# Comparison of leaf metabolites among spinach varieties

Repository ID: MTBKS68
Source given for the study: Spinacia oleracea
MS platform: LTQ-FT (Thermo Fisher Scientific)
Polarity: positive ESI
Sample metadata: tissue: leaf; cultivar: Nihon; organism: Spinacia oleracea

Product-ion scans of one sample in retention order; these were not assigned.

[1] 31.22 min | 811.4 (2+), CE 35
666.4 14.4
680.2 50.6
681.0 12.7
722.8 11.1
723.6 5.0
728.3 3.3
736.8 100.0
737.5 21.9
764.3 2.4
780.3 2.1
788.3 18.3
789.0 8.9
793.6 8.6
794.4 2.8
801.9 3.6
994.4 2.1
995.4 3.7
1065.4 4.5
1066.5 7.3
1164.6 9.6
1165.6 17.4
1166.5 5.6
1221.4 3.2
1222.5 8.9
1223.6 2.9

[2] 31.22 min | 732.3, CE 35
576.2 2.9
577.2 9.9
596.4 2.5
608.2 5.5
609.1 14.0
614.3 5.9
646.2 2.0
656.2 5.9
682.1 6.5
699.6 34.0
700.2 100.0

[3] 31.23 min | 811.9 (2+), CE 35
308.1 2.2
666.0 5.6
666.8 8.8
667.6 2.1
680.2 20.6
680.9 40.3
722.7 5.3
723.5 14.6
728.2 2.6
728.8 2.7
736.6 29.7
737.4 100.0
738.5 3.2
788.8 23.1
789.6 5.3
794.1 12.2
802.4 2.2
994.6 2.6
995.5 2.6
1065.3 2.3
1066.3 3.5
1067.3 5.9
1164.5 5.4
1165.5 11.2
1166.5 12.7
1167.5 4.8
1222.6 3.1
1223.5 8.4

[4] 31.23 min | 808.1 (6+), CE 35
527.5 4.9
602.6 9.6
629.2 10.2
685.5 20.7
696.5 5.8
733.2 6.0
741.7 22.6
742.4 13.0
760.0 91.2
767.5 16.7
788.1 11.0
838.1 5.7
840.7 29.9
842.4 7.9
847.0 22.8
848.2 6.1
899.9 12.1
900.5 5.1
903.4 23.7
918.9 32.1
919.7 21.0
956.8 10.5
987.5 9.4
1013.0 100.0
1072.6 4.8
1076.9 5.1
1120.4 15.1
1121.0 10.3

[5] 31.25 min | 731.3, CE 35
576.2 9.9
595.2 2.8
608.1 14.5
613.3 4.8
655.1 7.1
681.2 4.9
699.2 100.0

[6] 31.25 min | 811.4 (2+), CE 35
308.2 2.3
439.0 2.9
666.0 3.5
666.6 17.3
671.8 2.1
680.1 50.1
681.0 17.2
722.8 19.3
723.5 4.9
728.0 7.4
736.7 100.0
737.4 41.0
764.4 2.3
788.3 24.6
789.2 3.0
793.6 10.7
994.5 3.0
995.5 3.9
1065.4 5.1
1066.5 11.3
1067.4 3.0
1164.5 8.6
1165.6 20.5
1166.7 4.4
1221.8 4.4
1222.7 6.9
1223.7 2.9
1359.5 2.1

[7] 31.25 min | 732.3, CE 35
576.1 3.1
577.1 8.3
608.1 3.8
609.1 11.0
614.4 2.9
656.2 4.1
682.1 5.1
700.1 100.0

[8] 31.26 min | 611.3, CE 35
174.2 3.8
195.1 16.4
196.1 10.1
197.1 7.3
236.3 6.5
237.2 6.3
338.3 4.7
365.3 5.4
366.2 10.0
367.3 12.6
368.3 4.3
369.2 8.9
370.2 10.1
397.2 45.9
398.3 76.9
399.2 89.6
415.3 3.5
436.2 7.7
437.3 8.7
438.2 11.7
448.2 23.3
449.2 77.2
450.2 100.0
562.3 4.0
578.4 15.5
579.3 41.3
593.3 6.0
594.3 3.1

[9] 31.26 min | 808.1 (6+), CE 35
602.6 4.6
629.1 5.0
658.9 6.0
676.5 5.9
685.4 12.9
733.0 5.4
733.7 3.3
742.1 30.7
759.9 73.7
763.6 3.7
767.3 10.8
788.2 4.5
790.5 7.6
838.1 4.9
840.7 19.9
847.1 18.5
847.9 6.1
900.1 6.5
903.6 20.2
919.0 28.3
919.7 7.7
956.9 6.7
963.1 3.9
987.7 8.1
1012.4 11.3
1013.0 100.0
1072.5 3.7
1120.6 21.0

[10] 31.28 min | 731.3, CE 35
460.2 2.1
576.2 10.3
608.1 12.2
613.1 3.3
645.2 3.2
655.2 5.2
681.2 5.8
699.1 100.0

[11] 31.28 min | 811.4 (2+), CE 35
308.2 3.3
665.8 5.3
666.4 11.6
680.2 46.1
681.0 15.4
714.2 2.3
722.7 12.4
723.5 4.0
728.0 5.8
736.8 100.0
737.5 19.2
788.5 22.5
793.6 10.5
994.6 3.0
995.5 3.1
1065.5 4.2
1066.5 7.5
1067.5 3.1
1164.5 8.1
1165.6 16.4
1166.5 4.8
1221.6 4.6
1222.5 6.8

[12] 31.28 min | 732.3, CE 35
563.1 2.2
564.0 2.1
576.2 3.7
577.2 8.9
596.3 3.5
608.2 5.9
609.2 12.6
614.3 4.7
646.0 2.6
656.2 6.4
682.1 4.8
699.3 24.0
700.2 100.0

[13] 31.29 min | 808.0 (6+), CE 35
527.3 9.0
602.7 25.8
685.5 25.7
696.5 8.4
718.3 8.0
733.3 10.7
742.0 50.4
747.1 7.9
759.8 90.7
767.1 15.2
780.5 7.3
790.6 7.5
836.4 8.0
838.0 15.7
840.5 12.1
841.1 8.5
847.1 35.0
868.7 20.5
900.0 26.9
903.7 26.4
918.8 37.9
919.4 20.4
963.4 10.2
980.2 14.1
988.0 7.8
1012.5 60.7
1013.1 100.0
1120.5 17.5

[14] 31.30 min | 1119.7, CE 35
405.3 13.7
542.7 6.9
673.9 66.1
1037.2 100.0

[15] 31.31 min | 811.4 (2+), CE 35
308.2 2.3
665.8 4.3
666.6 10.3
680.2 43.6
680.9 14.2
722.8 15.1
723.5 3.0
728.1 3.5
736.9 100.0
737.9 4.6
788.5 20.0
793.4 4.5
794.1 6.1
995.6 3.4
1065.5 2.6
1066.5 5.7
1164.5 8.3
1165.5 16.8
1166.6 5.3
1221.6 2.7
1222.5 8.0
1223.5 3.1

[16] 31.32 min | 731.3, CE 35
576.1 9.9
608.1 15.0
613.2 4.9
655.2 5.7
681.1 4.5
699.1 100.0

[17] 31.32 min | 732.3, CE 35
576.2 3.0
577.2 7.6
608.3 4.7
609.1 11.5
614.2 3.9
656.2 4.5
682.3 3.8
699.6 13.4
700.3 100.0

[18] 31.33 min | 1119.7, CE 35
1073.7 100.0

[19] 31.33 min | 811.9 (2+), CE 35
538.2 3.0
666.1 8.0
667.0 16.5
671.9 3.0
680.3 27.9
680.9 29.7
681.5 10.4
722.6 4.7
723.5 17.2
728.4 7.9
736.6 33.1
737.4 100.0
738.4 4.2
788.9 17.4
789.5 5.6
794.2 12.3
795.1 4.4
802.6 3.2
995.5 4.0
996.5 3.1
1066.5 4.9
1067.4 6.0
1164.6 5.4
1165.5 11.6
1166.5 21.1
1167.5 4.0
1222.5 5.1
1223.5 5.0

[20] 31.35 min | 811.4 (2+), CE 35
308.1 2.9
439.1 2.0
456.2 2.5
538.1 2.3
666.2 13.2
667.0 4.0
679.8 15.5
680.5 51.4
722.7 17.8
723.4 2.5
727.8 4.8
728.6 3.0
736.7 100.0
737.4 26.4
788.4 19.1
793.2 5.4
793.9 8.4
801.8 2.4
994.2 3.1
995.5 4.0
1065.5 3.7
1066.5 8.3
1164.5 10.5
1165.5 16.6
1166.5 6.5
1221.6 5.0
1222.5 8.8
1223.6 2.8

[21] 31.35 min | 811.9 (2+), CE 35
308.2 3.2
665.8 3.0
666.6 18.8
667.5 3.0
672.5 2.2
680.2 28.9
681.0 35.7
681.9 3.8
723.2 15.7
723.9 3.7
728.9 4.0
737.1 100.0
738.0 19.8
788.8 18.4
789.5 5.2
793.7 4.7
794.4 9.1
995.5 2.5
996.4 4.1
1066.5 5.3
1067.4 5.3
1164.3 3.9
1165.5 12.6
1166.4 13.2
1167.6 3.4
1221.5 2.6
1222.5 3.1
1223.5 8.6

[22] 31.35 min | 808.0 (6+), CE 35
602.7 8.0
629.1 6.9
685.5 19.5
696.4 4.6
718.3 4.4
733.0 8.6
741.7 13.8
742.4 15.1
759.9 79.5
767.5 4.7
780.5 4.4
788.0 5.3
790.5 5.8
840.7 19.8
841.3 7.5
843.1 5.2
847.2 28.9
869.1 4.5
900.2 17.2
903.3 13.9
904.0 14.3
918.7 10.3
919.4 38.2
963.3 5.2
987.4 5.2
1012.9 100.0
1050.9 5.2
1120.7 21.8

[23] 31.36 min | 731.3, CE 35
448.3 2.1
576.2 9.6
595.1 2.9
608.2 15.6
613.2 3.8
645.1 2.5
655.2 7.4
681.1 5.6
699.2 100.0
713.1 2.9

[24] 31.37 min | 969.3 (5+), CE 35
537.1 7.3
676.4 7.2
741.7 13.0
742.4 4.9
754.2 5.0
789.4 2.9
844.5 2.3
894.8 2.2
899.2 4.5
923.2 2.7
931.0 2.7
936.6 6.5
947.8 3.7
1116.4 2.8
1120.8 100.0
1122.7 3.0
1135.4 17.5
1143.8 2.3
1196.3 5.7
1271.8 4.5
1519.5 7.3
1668.8 4.0

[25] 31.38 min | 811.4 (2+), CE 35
666.2 10.6
667.0 3.8
680.2 41.2
680.9 12.1
722.7 10.5
723.4 4.9
727.9 6.1
736.9 100.0
737.9 2.8
788.5 20.4
793.5 7.6
794.4 2.3
801.9 2.0
994.5 2.1
995.5 3.5
1065.5 2.6
1066.5 5.4
1067.5 2.8
1164.6 6.2
1165.6 13.2
1166.7 5.7
1221.5 2.8
1222.5 7.6
1223.5 2.1

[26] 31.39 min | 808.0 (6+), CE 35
602.7 9.7
604.9 5.1
676.9 6.0
685.2 11.6
686.0 6.0
733.0 6.6
742.1 26.0
742.9 8.8
759.6 8.6
760.2 76.3
767.4 13.3
788.2 5.1
790.3 7.4
791.2 7.2
840.8 27.3
846.9 14.1
847.7 9.3
869.2 6.5
899.9 8.6
900.7 9.4
903.6 23.3
904.5 5.8
919.0 22.3
919.7 18.9
1013.1 100.0
1050.7 7.9
1072.3 5.4
1120.8 16.5

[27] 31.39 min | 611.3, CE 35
192.2 4.1
195.1 15.8
196.1 11.7
197.2 4.4
224.2 2.7
236.2 8.1
237.3 6.3
336.3 2.7
338.2 3.5
365.1 8.4
366.2 10.8
367.3 10.0
368.3 6.9
369.2 12.2
370.3 8.2
397.2 39.9
398.2 87.2
399.3 99.7
436.2 6.8
437.2 12.7
438.2 11.9
448.3 30.0
449.2 86.7
450.1 100.0
578.4 12.5
579.3 42.7
593.4 5.2
594.2 6.0

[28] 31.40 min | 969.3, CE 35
459.7 16.4
563.0 62.5
659.2 27.2
667.5 65.1
685.7 100.0
701.1 19.0
733.1 82.7
742.3 47.3
806.9 70.6
854.5 10.1
856.5 54.4
891.0 69.6
933.3 21.4

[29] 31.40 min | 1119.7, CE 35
482.5 91.9
527.1 100.0
911.8 57.7

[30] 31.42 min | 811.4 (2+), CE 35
308.1 2.5
666.2 12.4
666.8 4.6
680.2 50.8
681.0 13.6
722.7 11.1
723.6 4.2
728.0 9.2
736.8 100.0
737.4 24.7
738.0 2.8
764.2 2.3
788.3 15.8
789.1 5.8
793.4 9.0
794.3 2.1
994.6 2.3
995.4 3.4
1065.4 3.6
1066.4 6.7
1164.5 7.1
1165.5 18.4
1166.6 5.1
1221.9 5.2
1222.5 7.1
1223.5 2.5
1359.5 2.0

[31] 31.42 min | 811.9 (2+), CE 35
308.3 4.7
456.1 3.2
666.6 23.9
667.4 3.0
671.9 4.3
680.2 29.5
680.9 60.2
723.3 21.7
724.1 4.8
728.6 5.5
736.7 45.8
737.3 100.0
738.0 27.9
789.0 33.0
794.1 16.1
794.9 4.2
802.6 4.1
1065.4 3.9
1066.6 12.1
1067.5 7.8
1164.6 8.7
1165.5 11.5
1166.5 24.5
1167.7 5.3
1221.6 4.8
1222.7 6.5
1223.6 8.8
1224.7 3.5

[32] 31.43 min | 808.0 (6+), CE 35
572.4 4.1
602.4 5.6
605.2 3.9
628.9 7.1
671.1 6.1
676.3 6.1
685.2 18.2
686.0 4.2
733.0 6.5
741.9 16.9
759.8 66.8
766.8 3.8
780.2 3.9
788.0 6.0
790.4 7.5
838.0 7.4
840.7 19.2
847.0 15.6
847.9 5.7
868.7 5.2
900.0 16.9
903.6 22.9
919.1 50.5
987.9 6.7
1007.1 5.0
1012.8 100.0
1050.5 3.9
1120.5 22.0

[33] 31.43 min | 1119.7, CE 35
617.1 87.7
700.3 100.0
943.4 39.5
961.4 54.2

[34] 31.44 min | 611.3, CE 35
195.1 16.7
196.3 8.3
197.2 2.5
224.3 2.7
236.3 6.2
237.2 3.4
238.2 3.5
335.4 2.8
337.2 2.8
365.2 6.5
366.2 9.2
367.1 9.4
368.2 5.2
369.2 9.5
370.3 6.5
397.2 34.5
398.3 72.0
399.2 83.0
436.2 7.3
437.2 13.6
438.3 13.3
448.3 22.4
449.2 80.3
450.3 100.0
578.2 9.7
579.3 40.0
593.3 8.7
594.2 4.2

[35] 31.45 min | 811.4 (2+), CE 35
666.2 14.1
667.0 4.3
671.6 2.3
680.2 43.8
681.0 21.8
722.9 19.6
727.9 5.6
728.7 3.9
736.7 100.0
737.5 30.1
780.4 2.4
788.5 25.8
793.6 10.5
802.2 3.1
994.4 3.0
995.5 4.3
1065.4 4.9
1066.4 8.3
1067.3 2.7
1164.6 9.4
1165.6 19.4
1166.6 6.5
1221.5 2.7
1222.6 8.5
1223.6 2.1

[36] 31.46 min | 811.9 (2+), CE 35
308.3 2.9
666.0 5.6
666.9 15.4
680.2 26.0
681.0 51.3
722.8 5.4
723.6 14.5
728.2 6.9
736.8 47.3
737.5 100.0
780.6 3.1
788.5 3.0
789.1 25.9
794.1 11.8
795.0 3.1
802.4 3.8
995.5 2.6
996.5 2.4
1065.5 4.3
1066.5 4.7
1067.5 5.3
1164.6 7.3
1165.6 11.9
1166.5 15.3
1167.6 3.2
1222.6 4.5
1223.5 10.4
1224.5 2.7

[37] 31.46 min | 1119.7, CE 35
894.1 61.5
972.3 27.7
1092.8 100.0

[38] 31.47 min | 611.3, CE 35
174.1 4.1
192.2 2.8
195.1 13.1
196.1 10.0
197.2 4.3
236.2 6.4
237.2 5.8
337.2 2.9
365.2 7.0
366.2 9.0
367.2 10.8
368.2 6.3
369.1 9.5
370.2 8.7
397.2 41.2
398.2 75.6
399.3 83.9
415.2 2.7
436.3 6.8
437.2 11.2
438.2 14.1
448.2 28.1
449.1 75.4
450.2 100.0
578.4 10.3
579.3 35.0
593.3 5.0
594.3 2.4

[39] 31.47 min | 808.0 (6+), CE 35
603.0 5.9
619.7 3.6
629.3 4.0
685.3 14.9
696.6 4.9
732.9 5.4
733.9 4.7
741.8 20.9
759.9 41.0
760.7 5.6
767.4 12.1
788.1 3.4
790.4 7.9
791.2 6.2
840.7 16.3
847.0 21.1
899.9 13.9
900.6 6.5
903.6 23.1
904.4 5.0
919.1 40.8
919.9 4.9
957.0 7.9
963.2 4.3
987.9 4.9
1012.8 100.0
1120.7 13.5
1482.9 3.4

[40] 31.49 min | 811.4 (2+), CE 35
439.1 2.1
538.1 2.3
666.3 17.1
667.1 6.3
680.2 56.2
681.0 12.4
723.0 17.7
727.6 2.4
728.6 4.3
736.8 100.0
737.5 33.3
788.4 23.7
793.6 9.1
794.4 3.7
801.9 3.1
994.4 3.1
995.4 3.0
1065.4 5.3
1066.4 8.2
1067.5 2.4
1164.4 9.6
1165.5 21.1
1166.5 8.9
1221.7 4.2
1222.7 10.2
1223.6 3.3

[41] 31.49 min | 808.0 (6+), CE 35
565.0 5.9
602.8 9.4
628.6 4.5
676.5 6.9
685.4 20.0
733.0 7.8
742.0 25.0
759.9 70.8
761.1 6.1
765.4 3.8
788.5 6.8
790.6 4.7
838.1 8.4
840.8 17.8
842.7 4.5
847.0 20.9
869.1 4.2
900.2 14.0
903.4 9.6
904.0 10.0
906.8 3.8
919.1 47.0
956.7 5.3
987.6 9.2
1012.8 100.0
1013.9 6.1
1120.4 11.6
1121.1 9.2

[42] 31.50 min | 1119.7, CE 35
485.3 50.7
502.2 55.9
655.3 59.1
669.4 16.7
772.9 26.2
810.4 12.2
894.5 78.8
1023.6 92.0
1034.6 100.0

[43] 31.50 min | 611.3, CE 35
195.2 11.6
196.3 9.6
197.3 5.1
224.1 2.4
236.2 4.3
237.2 5.9
338.2 2.5
365.2 2.8
366.2 10.2
367.2 10.9
368.1 4.3
369.3 10.4
370.3 7.9
397.1 30.5
398.2 82.6
399.2 75.3
415.3 2.4
436.1 5.2
437.1 8.3
438.2 12.2
448.2 24.6
449.2 69.4
450.2 100.0
562.2 3.2
578.4 6.6
579.3 37.3
593.1 5.2
594.2 5.9

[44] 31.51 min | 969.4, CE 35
365.2 9.4
727.9 54.8
733.0 100.0
771.2 39.2
790.9 73.4
852.6 22.0
858.7 33.1
912.7 24.9
951.1 56.8

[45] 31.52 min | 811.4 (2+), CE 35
439.2 2.1
666.2 8.5
666.9 4.9
671.5 2.3
680.2 59.0
681.0 11.3
722.7 8.6
723.5 5.0
728.0 6.6
736.8 100.0
737.5 24.6
788.4 19.4
789.4 3.9
793.3 3.7
794.0 10.5
802.3 4.2
994.4 2.7
995.4 3.1
1065.4 2.9
1066.4 6.7
1164.5 8.1
1165.5 19.6
1166.5 7.3
1221.7 3.1
1222.5 7.3
1223.5 2.8
1359.6 2.4

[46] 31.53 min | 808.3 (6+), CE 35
602.8 11.0
629.4 5.9
676.6 9.7
685.4 18.6
696.4 7.8
733.1 12.6
742.1 38.0
760.0 100.0
767.3 15.1
790.5 6.7
838.1 6.7
840.8 32.6
847.1 29.4
848.0 10.9
868.9 7.5
899.8 7.8
900.5 17.8
903.6 30.2
904.5 6.3
919.2 50.1
919.9 6.8
956.8 8.3
963.2 6.4
1012.7 80.4
1013.3 59.3
1050.6 6.7
1120.5 22.4
1121.2 11.9

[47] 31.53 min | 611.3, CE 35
174.2 2.3
175.1 2.6
195.2 16.2
196.3 9.3
197.3 3.9
236.2 4.9
237.2 6.3
336.2 2.5
338.3 3.0
365.2 7.8
366.1 10.7
367.2 12.5
368.2 4.3
369.3 10.1
370.3 5.8
397.2 44.6
398.2 66.0
399.2 78.3
436.2 8.6
437.2 12.7
438.2 14.3
448.2 20.9
449.2 74.8
450.2 100.0
578.3 5.5
579.3 39.8
593.4 2.5
594.2 3.8

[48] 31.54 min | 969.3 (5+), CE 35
482.5 3.3
559.9 8.3
621.2 10.9
627.6 8.1
631.7 2.7
733.2 5.2
741.9 15.6
742.8 42.7
793.0 7.0
840.2 5.7
849.6 13.6
879.8 10.1
893.1 4.9
1050.7 18.4
1120.4 100.0
1121.1 15.8
1121.9 10.0
1231.1 20.9
1256.8 2.5
1257.8 24.5
1684.4 2.4
1853.0 32.9
1909.0 4.8

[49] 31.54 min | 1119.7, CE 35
666.5 25.1
1057.4 66.5
1061.8 100.0
1102.0 43.8

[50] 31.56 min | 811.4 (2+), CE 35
308.2 3.1
666.2 18.6
667.0 4.3
680.3 66.1
681.4 5.1
714.8 2.3
722.8 18.3
723.6 4.5
727.5 3.3
728.6 6.4
736.8 100.0
737.5 33.7
788.5 25.1
793.7 10.0
794.7 3.7
802.0 4.4
994.5 4.3
995.5 3.4
1065.4 4.5
1066.5 7.3
1067.5 2.1
1164.5 7.7
1165.5 16.1
1166.6 6.2
1221.7 3.2
1222.5 8.4

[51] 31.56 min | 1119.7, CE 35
390.9 66.8
401.2 78.5
484.5 100.0
777.2 25.1
